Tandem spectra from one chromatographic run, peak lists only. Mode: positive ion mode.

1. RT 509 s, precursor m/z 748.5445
86.0679  100
663.4539  33
551.3275  29
607.3919  23
685.4386  13
495.2623  12
488.3971  12
176.0468  12
746.5921  11
745.4622  11
686.4375  8
496.2686  8
664.4567  8
489.4133  8
498.3878  7
439.2015  7
608.4059  7
83.0333  6
88.0830  6
192.9891  6
375.2030  6
280.9454  5
470.3878  5
184.9596  5
87.0253  4

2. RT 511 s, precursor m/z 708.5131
551.3266  100
607.3897  98
495.2627  85
663.4550  78
608.3937  48
664.4569  38
552.3322  37
496.2656  28
439.2005  12
609.3992  8
665.4622  8
553.3322  7
440.2055  6
497.2695  6
708.5095  3

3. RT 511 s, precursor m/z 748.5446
86.0684  100
607.3926  17
663.4545  16
495.2581  10
551.3273  8
176.0456  7
87.0740  7
608.3901  7
552.3275  7
685.4374  6
488.3913  6
88.0843  5
664.4648  5
745.4727  5
687.4398  5
184.9612  5
192.9896  5
748.5457  4
659.5255  3
437.1907  3
496.2631  3
489.3963  3
338.0424  3
82.9167  3
236.1375  3
175.0139  2
746.5733  2
277.1387  2

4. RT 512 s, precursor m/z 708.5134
551.3265  100
495.2639  98
607.3901  88
663.4545  63
608.3951  41
552.3314  39
664.4581  37
496.2653  36
439.1974  17
553.3306  9
609.3953  7
497.2690  7
665.4556  6
440.2030  5
708.5194  3
610.3939  2
176.0455  2

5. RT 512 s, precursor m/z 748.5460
86.0691  100
607.3871  23
551.3238  19
663.4567  15
745.4771  13
488.4016  11
489.3984  10
176.0532  8
685.4529  8
87.0689  8
495.2659  7
748.5364  6
192.9933  6
184.9604  6
498.3789  6
608.3903  5
619.5360  5
660.5187  5
746.5965  5
133.9942  5
496.2624  5
312.0280  5
90.0638  5
687.4293  4
710.3940  4
470.3752  4
745.5772  4
353.2206  4

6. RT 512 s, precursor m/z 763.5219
101.0442  100
502.4140  19
498.3805  13
104.0810  13
176.0464  12
673.5321  11
761.5953  11
672.5239  10
760.5980  9
761.4879  7
354.9919  7
500.3814  7
162.0288  6
484.3965  6
760.4895  6
499.3744  5
184.9599  5
674.5395  5
102.1028  5
422.9959  4
184.0591  4
537.3935  4
285.9600  4
575.4950  4
602.5301  4
346.9568  4

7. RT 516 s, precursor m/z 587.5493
587.5482  100
184.9607  13
176.0466  10
162.0307  6
192.9903  5
437.1907  4
459.3208  4
133.9958  4
217.0637  3
251.0851  3
118.0612  2
248.0724  2
585.4553  2
247.0786  2
354.9801  2

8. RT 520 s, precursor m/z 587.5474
587.5461  100
176.0503  10
184.9582  8
162.0276  5
284.2687  4
181.0680  3
271.1033  3
585.4745  3
354.9258  3
545.2917  3
585.5642  3
161.9896  3
558.0131  3
123.0190  3
585.4053  2

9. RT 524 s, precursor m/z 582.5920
282.2674  100
299.2933  46
281.2829  34
537.5311  20
283.2699  19
300.2975  18
176.0464  12
538.5358  10
162.0309  5
184.9610  4
133.9944  4
176.0109  3
375.2058  3
310.3004  2
353.0097  2
123.0174  2

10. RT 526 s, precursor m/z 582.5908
282.2670  100
299.2945  39
281.2813  30
283.2731  22
537.5319  17
176.0476  14
300.3008  10
184.9599  6
538.5352  6
375.2059  4
158.9427  3
539.5379  3
242.9250  3
208.9663  3
192.9922  3
579.2788  3
163.0379  2
191.0048  2
267.1110  2
162.0298  2
580.6093  2

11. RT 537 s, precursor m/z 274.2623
274.2625  100
256.2502  15
191.0695  9
105.0454  9
218.0926  8
230.1239  7
86.0738  6
254.2303  6
272.1308  5
167.9770  5
207.0029  5

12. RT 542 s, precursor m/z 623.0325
623.0288  100
540.0028  92
558.0184  33
477.9850  31
475.9877  24
176.0469  20
393.9618  19
541.0117  15
415.9601  14
331.9469  13
457.9821  13
413.9706  12
455.9798  11
184.9620  10
162.0300  9
395.9625  8
287.9384  8
351.9453  7
621.4088  6
245.9261  6
336.9411  6
198.9865  6
192.9876  6
289.9304  6
338.0421  6
456.9808  6
133.9979  5
394.9684  5

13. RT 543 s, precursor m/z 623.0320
623.0335  100
540.0051  85
477.9856  29
558.0173  26
176.0456  13
393.9660  13
455.9802  12
475.9872  12
413.9712  9
351.9552  8
541.0081  8
416.9572  7
415.9674  7
619.4343  6
162.0269  6
478.9881  5
289.9318  5
192.9907  4
184.9636  4
352.9351  4
204.9595  4

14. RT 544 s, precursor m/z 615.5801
615.5787  100
176.0463  10
162.0295  7
133.9953  6
341.1964  5
184.9613  4
613.5556  4
613.3520  4
192.9910  3
170.8917  2
191.0139  2
613.2571  2
311.1291  2
150.9765  2

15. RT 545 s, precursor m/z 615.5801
615.5776  100
176.0456  11
162.0296  8
192.9889  5
184.9599  5
613.3544  3
133.9960  2
365.1024  2
139.0521  2
341.1981  2
338.9867  2
338.0429  2

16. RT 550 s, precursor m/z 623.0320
623.0319  100
540.0030  98
477.9854  29
558.0135  26
393.9644  19
475.9943  16
455.9824  14
413.9729  12
331.9435  11
541.0083  10
415.9635  10
351.9520  7
289.9305  7
353.9514  6
478.9976  6
619.4384  5
457.9832  5
395.9626  5
373.9533  4
394.9567  4
287.9373  4
167.9843  4

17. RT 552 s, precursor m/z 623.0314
623.0315  100
540.0036  78
477.9858  40
558.0181  26
475.9899  19
455.9827  17
393.9654  15
541.0073  14
331.9408  12
415.9668  11
413.9735  11
351.9503  7
457.9780  5
125.9653  5
476.9934  5
395.9579  5
274.9175  5
411.9764  4
216.9069  4
478.9750  4

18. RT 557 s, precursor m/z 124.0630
124.0626  100
83.0312  20
122.0726  19
84.0357  7
107.0353  6

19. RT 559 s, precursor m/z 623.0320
623.0322  100
540.0043  85
477.9861  30
558.0143  25
475.9897  18
393.9649  16
455.9828  13
413.9702  11
415.9669  9
331.9448  9
541.0092  9
289.9325  7
373.9567  5
351.9534  5
457.9845  4
333.9390  4
290.9156  4

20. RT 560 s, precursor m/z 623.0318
623.0317  100
540.0032  90
477.9854  33
558.0150  26
475.9898  21
393.9636  19
455.9840  16
413.9677  12
415.9667  11
331.9464  10
541.0093  9
269.9237  5
457.9779  5
351.9521  5
290.9158  5
353.9450  4
311.9381  4

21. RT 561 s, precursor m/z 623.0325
540.0042  100
623.0322  99
477.9861  34
558.0174  29
475.9875  21
455.9846  20
393.9644  20
413.9711  14
415.9643  12
541.0065  11
331.9445  10
351.9520  7
289.9327  6
395.9585  4
457.9839  4

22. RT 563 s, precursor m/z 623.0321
623.0318  100
540.0043  77
558.0142  25
477.9843  25
455.9827  15
475.9895  15
393.9634  14
413.9716  12
415.9657  11
541.0054  9
331.9435  7
457.9768  5
351.9545  5
289.9309  5
291.9278  4

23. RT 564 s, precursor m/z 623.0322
623.0318  100
540.0034  95
477.9855  32
558.0148  32
393.9640  20
475.9901  16
455.9834  15
413.9698  13
415.9661  11
541.0094  10
331.9441  8
351.9535  7
289.9308  6
457.9785  5
333.9432  5
269.9250  4
290.9153  4
353.9462  4

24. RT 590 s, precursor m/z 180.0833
120.0564  100
103.0281  44
97.9418  23
113.9381  14
115.9530  8
93.0437  8
176.9619  8
141.9354  7
121.0589  7
77.0089  7
91.0269  6
118.8933  6
158.9495  6
150.0323  5
132.0573  5

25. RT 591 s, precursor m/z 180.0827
120.0565  100
103.0254  37
97.9416  34
121.0394  13
115.9534  9
162.0687  9
113.9392  8
118.9211  7
138.0673  7
158.9484  6
77.0087  6
112.0499  6
128.9164  5
121.0598  5
176.9618  5
120.9263  5
131.9501  5
100.9068  5
72.9036  4
91.0275  4

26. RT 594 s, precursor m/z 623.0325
623.0322  100
540.0041  88
477.9853  33
558.0162  29
475.9894  19
393.9634  17
455.9836  17
415.9652  13
413.9717  12
541.0084  11
331.9444  11
351.9514  7
457.9810  6
289.9315  6
373.9576  5
290.9161  4

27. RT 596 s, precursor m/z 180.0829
120.0570  100
103.0286  27
97.9418  19
176.9599  10
91.0257  10
140.9356  8
136.9159  6
131.9543  6
95.9475  6
121.0426  5
118.9170  5
105.0176  5
162.0723  5
124.9954  5
115.9554  4
105.0444  4
137.9400  4
136.0558  4
128.9182  4

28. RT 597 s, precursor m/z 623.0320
623.0319  100
540.0041  100
477.9858  36
558.0148  30
393.9640  23
475.9907  22
455.9840  20
415.9680  14
541.0056  13
413.9714  13
331.9445  12
351.9523  8
289.9320  7
457.9799  6
291.9281  5
269.9248  5
478.9866  4
290.9179  4
395.9609  4
353.9453  4
333.9399  4
287.9353  4

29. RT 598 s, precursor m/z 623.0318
623.0318  100
540.0042  87
477.9860  33
558.0163  30
393.9643  17
455.9834  16
475.9886  15
415.9658  13
413.9716  12
331.9448  9
541.0049  8
351.9517  8
289.9328  5
457.9832  4
269.9250  4

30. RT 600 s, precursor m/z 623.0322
623.0317  100
540.0038  97
477.9851  45
558.0147  32
393.9648  24
475.9885  20
455.9838  18
413.9712  16
331.9449  14
415.9676  12
541.0049  12
351.9535  10
289.9318  7
457.9782  5
333.9406  5
391.9657  5
373.9581  5
353.9465  4
478.9829  4
311.9379  4

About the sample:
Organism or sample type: Polyporus leptocephalus
Instrument: impact HD
Sample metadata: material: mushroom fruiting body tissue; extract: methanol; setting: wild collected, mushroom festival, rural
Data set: Mount Pisgah Mushrooms 2019 Samples
